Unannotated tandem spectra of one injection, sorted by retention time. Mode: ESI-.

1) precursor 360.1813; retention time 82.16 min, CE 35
> 272.203 | 3
> 298.217 | 100
> 330.222 | 39
> 341.308 | 58
> 342.285 | 21

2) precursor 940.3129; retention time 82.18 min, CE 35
> 800.335 | 14
> 801.407 | 49
> 802.401 | 100

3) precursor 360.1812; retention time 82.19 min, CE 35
> 254.247 | 4
> 298.212 | 100
> 330.253 | 36
> 341.324 | 44
> 342.376 | 16

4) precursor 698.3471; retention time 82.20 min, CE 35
> 236.122 | 6
> 254.116 | 70
> 272.122 | 100
> 425.336 | 16
> 487.505 | 4
> 491.091 | 3
> 522.442 | 6
> 564.716 | 3
> 569.429 | 42
> 577.639 | 3
> 613.348 | 4
> 634.161 | 5
> 636.467 | 4
> 652.786 | 5
> 654.406 | 5
> 674.979 | 4
> 680.311 | 35
> 683.774 | 9

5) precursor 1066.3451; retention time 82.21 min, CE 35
> 647.236 | 6
> 688.474 | 19
> 705.570 | 13
> 733.771 | 8
> 750.462 | 17
> 906.165 | 100
> 920.594 | 54
> 930.409 | 5
> 982.904 | 24
> 996.968 | 7
> 1029.485 | 14
> 1034.883 | 7
> 1047.363 | 9

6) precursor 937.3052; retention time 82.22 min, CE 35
> 799.320 | 100

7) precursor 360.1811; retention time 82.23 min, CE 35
> 203.209 | 3
> 272.167 | 3
> 298.216 | 100
> 330.192 | 39
> 341.325 | 48
> 342.372 | 20
> 343.383 | 3

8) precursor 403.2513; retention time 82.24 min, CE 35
> 230.072 | 3
> 273.261 | 5
> 295.179 | 4
> 321.374 | 3
> 339.270 | 78
> 345.144 | 4
> 357.223 | 100
> 359.341 | 22
> 367.180 | 5
> 369.291 | 4
> 385.304 | 54
> 387.458 | 16

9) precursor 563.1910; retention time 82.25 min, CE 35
> 269.057 | 100
> 311.063 | 3
> 413.269 | 3
> 431.291 | 21
> 443.246 | 5
> 547.359 | 3

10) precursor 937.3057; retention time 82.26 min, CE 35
> 799.314 | 100

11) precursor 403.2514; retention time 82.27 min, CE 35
> 321.213 | 4
> 339.304 | 84
> 343.227 | 6
> 357.183 | 100
> 359.229 | 38
> 369.174 | 5
> 371.306 | 6
> 384.409 | 9
> 385.443 | 55
> 387.363 | 16

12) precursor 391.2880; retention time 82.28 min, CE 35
> 299.348 | 3
> 300.229 | 16
> 301.319 | 100
> 327.321 | 24
> 345.335 | 55
> 347.261 | 13
> 373.287 | 37
> 375.394 | 7

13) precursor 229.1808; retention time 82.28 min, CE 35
> 93.063 | 6
> 167.190 | 12
> 169.024 | 4
> 173.905 | 7
> 183.153 | 53
> 185.055 | 16
> 196.971 | 6
> 209.067 | 19
> 211.020 | 100
> 213.142 | 19

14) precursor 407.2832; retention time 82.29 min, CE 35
> 343.296 | 8
> 361.355 | 3
> 389.369 | 100

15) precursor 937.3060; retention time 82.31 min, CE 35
> 607.187 | 5
> 799.302 | 100

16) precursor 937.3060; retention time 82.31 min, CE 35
> 607.159 | 4
> 608.191 | 5
> 799.318 | 45
> 800.302 | 100

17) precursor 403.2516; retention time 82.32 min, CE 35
> 339.248 | 85
> 341.193 | 3
> 357.194 | 100
> 359.321 | 26
> 371.152 | 6
> 385.307 | 55
> 387.312 | 10
> 388.444 | 6

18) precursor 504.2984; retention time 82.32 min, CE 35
> 248.996 | 17
> 256.992 | 10
> 267.160 | 10
> 279.350 | 64
> 281.174 | 11
> 333.118 | 11
> 384.284 | 29
> 385.934 | 8
> 397.288 | 21
> 416.353 | 9
> 424.333 | 11
> 431.498 | 9
> 436.159 | 22
> 451.187 | 9
> 455.971 | 17
> 458.265 | 100
> 460.128 | 22
> 466.139 | 10
> 468.249 | 13
> 469.090 | 9
> 472.357 | 36
> 476.274 | 7
> 481.916 | 9
> 482.711 | 34
> 483.441 | 9
> 484.051 | 14
> 485.668 | 29
> 486.343 | 30

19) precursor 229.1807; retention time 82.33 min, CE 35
> 92.900 | 5
> 125.008 | 6
> 127.039 | 6
> 153.030 | 5
> 155.136 | 5
> 167.128 | 22
> 169.165 | 10
> 180.926 | 4
> 183.153 | 67
> 208.969 | 36
> 211.042 | 100
> 212.894 | 23

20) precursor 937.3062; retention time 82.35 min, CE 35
> 367.085 | 5
> 487.287 | 6
> 506.217 | 3
> 607.167 | 14
> 608.219 | 8
> 624.246 | 6
> 625.254 | 8
> 799.310 | 67
> 800.292 | 100

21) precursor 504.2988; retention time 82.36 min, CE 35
> 172.123 | 4
> 184.935 | 5
> 193.140 | 12
> 194.116 | 4
> 242.167 | 5
> 279.296 | 100
> 290.087 | 7
> 313.740 | 3
> 342.361 | 4
> 356.273 | 4
> 371.934 | 4
> 388.669 | 7
> 391.301 | 7
> 412.762 | 5
> 413.934 | 7
> 442.127 | 20
> 444.499 | 3
> 449.460 | 3
> 458.354 | 11
> 460.270 | 19
> 461.551 | 11
> 468.520 | 9
> 472.557 | 3
> 475.234 | 9
> 476.292 | 5
> 485.400 | 3
> 486.410 | 28
> 489.437 | 6

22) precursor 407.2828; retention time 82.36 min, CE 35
> 329.292 | 4
> 343.340 | 7
> 361.105 | 4
> 389.328 | 100

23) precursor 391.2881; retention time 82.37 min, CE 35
> 300.677 | 8
> 301.339 | 46
> 327.332 | 27
> 329.129 | 3
> 345.292 | 100
> 347.303 | 8
> 355.036 | 5
> 373.276 | 59
> 375.392 | 3

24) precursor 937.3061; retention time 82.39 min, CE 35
> 367.136 | 7
> 487.156 | 12
> 488.185 | 6
> 505.315 | 9
> 506.336 | 4
> 607.211 | 30
> 608.197 | 23
> 624.200 | 15
> 625.339 | 15
> 626.323 | 6
> 799.318 | 77
> 800.298 | 100

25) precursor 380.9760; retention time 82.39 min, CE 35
> 118.963 | 55
> 144.926 | 8
> 169.040 | 63
> 181.212 | 27
> 231.016 | 60
> 237.932 | 8
> 245.203 | 9
> 274.261 | 7
> 296.926 | 36
> 300.349 | 18
> 302.060 | 24
> 308.059 | 8
> 313.307 | 37
> 318.165 | 41
> 319.309 | 28
> 320.140 | 13
> 321.181 | 22
> 332.373 | 8
> 335.112 | 13
> 336.275 | 47
> 337.264 | 100
> 344.108 | 12
> 345.115 | 24
> 352.783 | 25
> 360.693 | 12
> 363.234 | 58
> 366.397 | 20
> 372.205 | 31

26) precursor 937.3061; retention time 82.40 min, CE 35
> 367.047 | 5
> 368.156 | 5
> 487.183 | 5
> 488.247 | 5
> 489.179 | 6
> 607.344 | 8
> 608.208 | 14
> 609.172 | 17
> 625.198 | 11
> 626.407 | 8
> 799.564 | 9
> 800.341 | 40
> 801.386 | 100
> 895.646 | 4

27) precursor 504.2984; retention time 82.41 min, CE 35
> 279.283 | 100
> 378.291 | 3
> 414.116 | 8
> 416.150 | 5
> 421.884 | 3
> 447.348 | 3
> 458.248 | 19
> 460.084 | 15
> 462.750 | 3
> 465.881 | 4
> 467.891 | 3
> 477.070 | 4
> 485.320 | 3
> 486.486 | 6

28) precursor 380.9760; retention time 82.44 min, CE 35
> 118.974 | 82
> 138.980 | 10
> 168.988 | 59
> 181.205 | 19
> 198.067 | 13
> 211.047 | 9
> 231.051 | 50
> 242.873 | 8
> 245.146 | 10
> 246.194 | 14
> 281.185 | 33
> 297.169 | 12
> 300.323 | 9
> 312.213 | 11
> 313.242 | 21
> 319.371 | 28
> 321.093 | 30
> 334.394 | 12
> 336.396 | 35
> 337.412 | 41
> 339.414 | 29
> 341.027 | 13
> 344.661 | 15
> 360.995 | 24
> 362.317 | 53
> 363.299 | 100
> 364.278 | 9
> 366.160 | 35

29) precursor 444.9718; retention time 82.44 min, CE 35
> 381.043 | 100

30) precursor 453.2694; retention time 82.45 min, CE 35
> 255.270 | 24
> 256.286 | 13
> 407.346 | 100
> 434.974 | 3

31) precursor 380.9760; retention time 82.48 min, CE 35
> 118.964 | 91
> 131.055 | 8
> 168.977 | 86
> 170.085 | 14
> 212.769 | 8
> 215.240 | 24
> 217.154 | 9
> 231.008 | 100
> 253.163 | 10
> 276.825 | 9
> 304.360 | 15
> 309.152 | 18
> 313.214 | 37
> 318.253 | 8
> 319.324 | 28
> 331.012 | 21
> 333.759 | 11
> 334.903 | 20
> 337.356 | 40
> 340.859 | 10
> 344.302 | 17
> 345.297 | 15
> 348.323 | 11
> 360.947 | 28
> 362.023 | 38
> 363.312 | 87
> 366.142 | 9
> 379.044 | 8

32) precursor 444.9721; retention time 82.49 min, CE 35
> 381.036 | 100

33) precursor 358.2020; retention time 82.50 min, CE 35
> 233.224 | 5
> 313.747 | 8
> 314.361 | 100
> 323.270 | 4
> 339.281 | 25
> 340.294 | 13
> 341.343 | 4

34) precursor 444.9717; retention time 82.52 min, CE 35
> 381.042 | 100

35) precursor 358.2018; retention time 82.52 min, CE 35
> 233.257 | 5
> 272.246 | 4
> 314.255 | 100
> 339.325 | 20
> 340.359 | 10

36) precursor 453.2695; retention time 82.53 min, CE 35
> 255.297 | 28
> 407.429 | 100
> 435.178 | 5

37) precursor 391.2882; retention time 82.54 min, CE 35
> 243.101 | 3
> 276.344 | 4
> 301.216 | 27
> 316.799 | 4
> 327.374 | 15
> 345.285 | 100
> 347.116 | 17
> 373.324 | 61
> 374.312 | 4

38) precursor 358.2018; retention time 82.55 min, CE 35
> 233.253 | 4
> 272.319 | 4
> 314.258 | 100
> 339.299 | 18
> 340.277 | 10

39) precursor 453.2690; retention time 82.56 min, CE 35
> 255.278 | 23
> 407.322 | 100
> 435.125 | 5

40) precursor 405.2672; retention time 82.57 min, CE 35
> 343.318 | 7
> 361.313 | 3
> 389.306 | 100

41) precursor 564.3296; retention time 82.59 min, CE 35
> 504.375 | 9
> 505.589 | 33
> 506.338 | 100

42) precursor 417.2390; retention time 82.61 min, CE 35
> 158.977 | 5
> 190.997 | 9
> 197.034 | 3
> 271.292 | 4
> 272.286 | 8
> 289.154 | 15
> 290.190 | 12
> 327.152 | 9
> 341.003 | 12
> 371.343 | 100
> 373.237 | 56
> 385.255 | 6
> 387.850 | 7
> 399.304 | 57
> 400.423 | 15
> 401.396 | 5
> 402.364 | 7

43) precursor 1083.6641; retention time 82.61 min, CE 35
> 436.143 | 77
> 644.324 | 26
> 741.445 | 51
> 751.569 | 18
> 752.540 | 74
> 810.951 | 37
> 919.235 | 86
> 963.628 | 14
> 1011.308 | 25
> 1055.051 | 47
> 1068.485 | 100

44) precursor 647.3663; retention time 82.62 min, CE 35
> 504.298 | 100
> 563.286 | 6
> 587.237 | 5
> 629.071 | 3

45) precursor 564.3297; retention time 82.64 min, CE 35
> 504.367 | 7
> 505.474 | 18
> 506.406 | 100

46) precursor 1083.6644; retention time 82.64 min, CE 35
> 435.252 | 58
> 564.296 | 46
> 755.723 | 94
> 771.283 | 33
> 853.442 | 10
> 919.492 | 26
> 952.774 | 30
> 965.715 | 16
> 980.024 | 15
> 987.606 | 100
> 1040.696 | 59

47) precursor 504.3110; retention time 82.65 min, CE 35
> 279.253 | 100

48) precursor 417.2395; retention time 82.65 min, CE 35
> 289.175 | 3
> 325.667 | 8
> 355.247 | 5
> 371.209 | 100
> 371.875 | 4
> 373.283 | 30
> 379.424 | 3
> 383.369 | 4
> 385.245 | 4
> 399.356 | 30
> 401.342 | 4
> 402.090 | 8
> 411.330 | 3

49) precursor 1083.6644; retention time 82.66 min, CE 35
> 350.822 | 18
> 494.379 | 60
> 568.425 | 54
> 623.495 | 30
> 692.879 | 52
> 824.427 | 12
> 915.473 | 100
> 944.977 | 48
> 981.525 | 18
> 984.484 | 30
> 994.568 | 25
> 1066.553 | 52
> 1067.787 | 46
> 1069.956 | 50

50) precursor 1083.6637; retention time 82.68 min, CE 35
> 563.596 | 28
> 714.465 | 34
> 809.479 | 18
> 823.167 | 100
> 979.766 | 91
> 1039.349 | 55
> 1065.592 | 73

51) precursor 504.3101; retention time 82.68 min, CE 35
> 279.248 | 100

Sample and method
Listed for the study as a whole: Petroselinum crispum, blank sample
MS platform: LTQ-FT (Thermo Fisher Scientific)
Sample: treatment: cultivation shelf grown; organism: Petroselinum crispum; tissue: root
Dataset: LC-MS analysis of parsley
